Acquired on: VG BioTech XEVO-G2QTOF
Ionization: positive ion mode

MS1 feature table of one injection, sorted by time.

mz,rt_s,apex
175.148,213,3.4e2
183.100,213,2.2e2
160.095,214,1.6e2
139.040,214,1.1e2
110.020,214,3.3e2
164.039,214,2.2e2
345.133,215,3.0e2
181.045,215,1.2e2
627.156,215,1.2e2
149.928,215,1.2e2
186.955,215,3.6e2
182.983,215,2.1e2
463.161,215,1.8e2
209.152,215,2.2e2
171.991,215,1.8e2
401.160,215,1.7e2
169.122,215,1.5e2
803.208,216,1.5e2
153.127,218,1.2e2
147.931,218,1.1e2
834.270,218,1.3e2
444.097,218,1.8e2
534.673,219,1.9e2
171.994,219,1.8e2
486.603,219,1.1e2
534.207,219,3.7e2
391.085,219,2.2e2
494.090,219,2.2e2
935.217,219,1.5e2
430.101,219,1.4e2
308.086,219,1.4e2
449.107,219,3.5e2
391.075,219,2.4e2
495.582,219,1.3e2
183.101,220,1.1e2
534.188,220,2.0e2
210.145,220,1.5e2
147.042,220,1.4e2
494.075,220,1.4e2
393.058,220,1.3e2
484.200,220,1.2e2
444.600,221,1.8e2
373.067,222,1.6e2
455.136,222,1.4e2
368.109,222,1.5e2
816.272,222,1.2e2
178.057,223,2.9e2
110.022,223,2.7e2
219.153,223,1.9e2
936.215,223,1.1e2
186.959,223,2.5e2
920.244,223,2.3e2
942.719,223,1.8e2
154.990,223,1.7e2
943.203,223,1.6e2
188.956,223,1.2e2
935.234,224,3.6e2
506.103,224,3.5e2
391.076,224,2.7e2
422.101,224,1.5e2
528.123,224,1.5e2
537.204,224,1.2e2
186.950,224,1.2e2
365.140,226,1.5e2
935.281,227,1.2e2
171.991,227,1.1e2
169.122,228,1.4e2
379.066,228,1.2e2
135.117,228,1.6e2
141.092,228,1.2e2
859.237,229,1.2e2
359.173,229,3.2e2
283.059,229,2.4e2
533.258,229,1.5e2
622.275,230,2.5e2
645.177,230,2.3e2
371.143,230,1.6e2
651.251,230,1.2e2
355.102,230,2.8e2
169.976,230,2.1e2
371.208,230,2.0e2
651.220,231,2.6e2
517.133,231,2.5e2
111.017,231,2.3e2
153.131,231,1.9e2
181.124,231,1.4e2
137.094,231,1.2e2
209.154,231,2.4e2
182.985,231,1.9e2
932.224,231,1.7e2
102.033,231,1.1e2
158.003,231,2.4e2
226.150,231,1.8e2
645.195,231,1.4e2
186.955,231,3.3e2
933.265,231,2.2e2
325.071,232,2.1e2
365.130,232,1.6e2
153.126,232,1.5e2
572.278,232,1.4e2
183.101,232,2.5e2
503.188,232,1.8e2
607.146,232,1.7e2
620.261,232,1.3e2
207.146,233,1.8e2
199.987,233,1.7e2
181.119,233,1.4e2
189.130,233,1.2e2
123.079,233,2.5e2
141.958,233,2.2e2
581.195,233,1.7e2
324.174,233,1.4e2
535.147,235,2.9e2
154.991,235,1.8e2
649.133,235,1.8e2
184.986,235,1.4e2
370.185,236,1.8e2
533.124,236,1.5e2
624.282,236,1.3e2
391.146,236,1.8e2
148.061,236,1.3e2
301.034,237,2.4e2
133.102,237,3.9e2
371.201,237,3.3e2
110.022,238,2.8e2
107.069,238,1.8e2
503.196,238,1.6e2
489.170,238,1.6e2
371.236,238,1.3e2
280.189,238,3.9e2
207.138,238,2.9e2
533.264,238,1.9e2
917.238,238,1.7e2
135.080,238,1.4e2
347.171,238,1.3e2
493.199,238,1.2e2
511.104,238,1.6e2
179.107,238,1.5e2
341.060,238,1.6e2
155.106,238,1.2e2
319.037,238,1.2e2
206.080,239,3.8e2
280.193,239,1.7e2
141.090,239,1.5e2
169.086,239,1.3e2
834.277,239,1.2e2
89.507,239,1.2e2
209.159,240,3.7e2
355.101,240,2.5e2
836.302,240,2.1e2
535.141,240,1.5e2
916.226,240,1.5e2
433.111,240,3.3e2
219.104,240,2.4e2
287.056,240,1.9e2
493.185,240,1.5e2
206.090,240,1.2e2
169.978,240,2.7e2
147.043,240,2.5e2
153.127,240,1.5e2
199.990,240,1.2e2
113.963,240,1.1e2
836.284,240,3.0e2
112.016,240,1.8e2
171.992,241,1.7e2
251.178,241,1.8e2
391.154,241,1.5e2
111.984,241,1.3e2
857.346,241,3.2e2
182.984,241,2.3e2
373.133,241,2.0e2
652.249,241,1.9e2
199.993,241,1.5e2
777.243,241,1.3e2
917.158,242,3.1e2
734.114,242,1.9e2
917.643,242,1.7e2
167.106,242,2.0e2
733.526,242,1.8e2
572.265,242,1.4e2
225.148,242,1.2e2
734.328,242,2.0e2
777.272,242,1.5e2
155.106,242,1.2e2
733.730,242,3.1e2
129.126,242,3.0e2
612.178,242,1.5e2
733.924,243,3.9e2
734.135,243,2.0e2
112.018,243,1.7e2
110.017,243,2.6e2
182.982,243,1.5e2
221.115,243,1.2e2
625.150,246,1.3e2
452.126,247,3.9e2
191.143,247,3.1e2
182.986,247,2.6e2
544.063,247,2.4e2
950.127,247,1.8e2
900.211,248,1.3e2
544.049,248,1.6e2
487.067,248,1.4e2
292.155,249,2.9e2
288.067,249,2.4e2
274.151,249,3.2e2
625.158,249,1.7e2
158.001,249,1.2e2
341.068,249,1.2e2
175.144,250,2.6e2
643.172,250,2.4e2
839.301,250,2.1e2
411.154,251,1.4e2
184.985,252,1.4e2
169.977,253,2.6e2
233.113,253,1.7e2
128.951,254,2.0e2
304.055,254,1.9e2
301.040,254,1.6e2
225.148,254,1.5e2
148.059,254,1.4e2
373.143,254,1.2e2
625.175,254,3.4e2
549.172,254,1.9e2
442.264,254,1.6e2
553.093,254,1.1e2
186.955,255,1.7e2
355.104,255,1.9e2
109.101,256,1.7e2
405.131,256,1.8e2
763.151,256,1.4e2
153.129,256,1.4e2
163.111,256,1.1e2
151.110,257,2.4e2
591.153,257,2.1e2
197.118,257,1.9e2
512.208,257,1.5e2
233.120,258,1.6e2
501.210,258,3.8e2
493.196,258,2.4e2
655.159,258,2.3e2
765.152,258,1.7e2
372.207,258,1.3e2
637.177,258,1.2e2
169.976,259,2.1e2
237.151,261,1.6e2
199.987,261,1.2e2
416.262,261,3.1e2
110.020,261,2.9e2
130.968,261,2.4e2
173.131,261,1.5e2
141.956,261,1.2e2
610.186,261,1.2e2
416.268,262,3.3e2
563.197,262,3.4e2
483.194,262,2.1e2
128.947,262,1.7e2
424.122,262,1.5e2
225.593,262,1.4e2
406.151,263,1.4e2
102.032,263,1.3e2
582.203,263,2.2e2
149.930,263,1.2e2
141.091,264,2.8e2
448.219,264,2.2e2
375.244,264,1.7e2
274.152,264,1.7e2
590.243,264,1.2e2
181.123,264,1.4e2
191.109,264,1.2e2
251.122,264,1.1e2
590.268,265,2.7e2
186.955,265,2.6e2
112.015,265,1.3e2
375.229,265,1.1e2
650.201,265,2.9e2
745.338,265,1.8e2
171.988,265,1.4e2
292.155,265,1.2e2
606.253,266,3.2e2
163.146,266,1.2e2
409.158,266,3.4e2
745.136,266,2.4e2
109.099,266,1.6e2
930.679,267,1.3e2
199.987,267,1.9e2
586.246,267,1.6e2
184.983,267,1.4e2
584.221,268,1.8e2
149.043,268,1.8e2
588.252,269,2.8e2
627.179,269,1.6e2
744.725,269,1.4e2
583.232,269,1.3e2
606.268,271,3.4e2
450.119,271,2.5e2
211.130,271,1.9e2
210.156,271,2.1e2
173.132,271,2.0e2
141.093,271,2.0e2
649.202,272,2.9e2
393.186,272,1.4e2
779.261,272,1.2e2
107.082,272,1.1e2
211.165,273,2.3e2
758.202,273,1.8e2
778.248,273,1.4e2
184.989,273,1.2e2
757.196,273,1.8e2
139.112,273,1.5e2
163.042,273,1.4e2
130.965,274,3.4e2
757.181,274,1.3e2
253.144,274,1.5e2
836.270,275,1.4e2
211.136,275,1.6e2
705.217,275,1.5e2
705.232,275,2.8e2
199.990,275,1.5e2
169.981,275,1.3e2
157.997,275,1.2e2
110.019,276,3.8e2
163.038,276,2.9e2
236.139,276,1.6e2
159.064,276,1.2e2
128.951,276,2.8e2
186.956,276,2.6e2
169.978,276,3.0e2
147.933,276,1.4e2
625.162,278,3.5e2
195.138,278,1.5e2
779.246,278,1.5e2
469.145,278,1.5e2
143.105,278,1.5e2
89.505,278,1.2e2
251.136,278,1.2e2
863.969,278,1.2e2
355.101,278,1.2e2
604.258,279,2.3e2
119.086,279,2.1e2
236.143,279,1.8e2
185.155,279,1.7e2
451.107,279,1.2e2
650.238,279,1.7e2
565.216,279,1.6e2
590.270,280,2.0e2
182.985,280,1.6e2
588.244,280,1.2e2
450.098,280,3.5e2
287.056,280,1.3e2
457.212,280,1.2e2
89.507,280,1.1e2
181.125,281,1.2e2
191.143,281,3.2e2
535.217,281,2.8e2
609.160,281,1.8e2
199.987,281,1.4e2
514.290,281,1.4e2
835.254,282,1.3e2
590.281,282,2.6e2
195.140,282,1.4e2
139.988,282,1.3e2
141.959,282,1.2e2
111.019,282,3.9e2
545.199,282,2.3e2
330.135,282,2.1e2
634.204,282,1.6e2
643.160,282,2.7e2
171.992,282,2.1e2
173.155,282,1.8e2
99.081,282,1.4e2
509.174,282,1.4e2
147.930,282,1.2e2
527.200,283,3.1e2
643.182,283,2.7e2
528.187,283,1.8e2
535.224,283,1.7e2
182.981,283,1.4e2
141.981,283,1.2e2
130.051,283,1.1e2
125.097,283,1.2e2
609.161,283,1.8e2
169.122,283,1.6e2
141.957,283,1.5e2
133.099,283,1.4e2
148.059,283,1.4e2
625.169,283,1.3e2
535.200,284,1.5e2
602.245,284,1.2e2
509.184,284,3.6e2
457.206,284,2.3e2
163.041,284,2.2e2
877.977,284,1.9e2
527.183,284,1.7e2
529.191,284,1.5e2
511.197,284,1.4e2
621.263,284,1.3e2
630.206,284,3.7e2
191.143,284,3.7e2
169.973,284,2.1e2
620.249,284,1.8e2
